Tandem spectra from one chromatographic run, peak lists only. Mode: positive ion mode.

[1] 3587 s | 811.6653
> 50 %: 184.0116
15–50 %: 751.6241	752.6235	793.7327
≤ 15 %: 627.6177	628.6358

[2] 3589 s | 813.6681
> 50 %: 184.0728
15–50 %: 185.0244
≤ 15 %: 753.7264	794.8532	795.8513

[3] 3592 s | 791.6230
> 50 %: 184.0731
15–50 %: 185.0768	186.0775
≤ 15 %: 124.9997

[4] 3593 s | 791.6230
> 50 %: 184.0155
15–50 %: 184.9979
≤ 15 %: 185.9962

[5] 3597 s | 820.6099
> 50 %: 184.0538
15–50 %: 760.7262
≤ 15 %: 504.4624	552.4992	677.9961	678.7010	679.7122	761.7322	762.8466	777.8288

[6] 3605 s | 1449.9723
> 50 %: 1015.9312	1432.2155
15–50 %: 597.6736	879.9247	1013.9460	1095.8329	1167.9279	1169.9452	1185.9163	1187.7754	1198.0577	1216.0994	1296.1002	1351.9998

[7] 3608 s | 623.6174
> 50 %: 282.2787	299.3059	310.3102	327.3367
15–50 %: 281.2950	297.2803	309.3261	565.5667
≤ 15 %: 91.9062	112.9493	256.8536	281.9254	283.2617	311.2927

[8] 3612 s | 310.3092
> 50 %: 292.3102
15–50 %: 293.3039
≤ 15 %: 135.1717	190.1276	193.9866	204.0334	236.2407	250.1558	255.0855	268.2701	274.9856	301.1154

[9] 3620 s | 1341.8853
> 50 %: 1324.2390
15–50 %: 447.4379	633.0106	737.4540	959.1503	973.8113	1057.9445	1119.1141	1120.1068	1283.1736
≤ 15 %: 652.0092	655.5997	809.0087	873.7932

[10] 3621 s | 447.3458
> 50 %: 141.0660	289.1229
15–50 %: 85.0735	99.0491	307.1967
≤ 15 %: 148.9550

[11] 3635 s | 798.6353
> 50 %: 184.0148
15–50 %: 185.0281	657.7470
≤ 15 %: 186.0108	529.4472	738.7241	739.6420	755.6747

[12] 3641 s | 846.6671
> 50 %: 661.6736	788.7368
15–50 %: 183.9786	723.6125
≤ 15 %: 399.3087	684.8906	705.6964	787.1072	787.8422	803.7839	828.5938

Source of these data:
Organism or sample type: Papio anubis
MS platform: LTQ Orbitrap Velos (Thermo Scientific)
Run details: material: fetal cardiac tissue
Title: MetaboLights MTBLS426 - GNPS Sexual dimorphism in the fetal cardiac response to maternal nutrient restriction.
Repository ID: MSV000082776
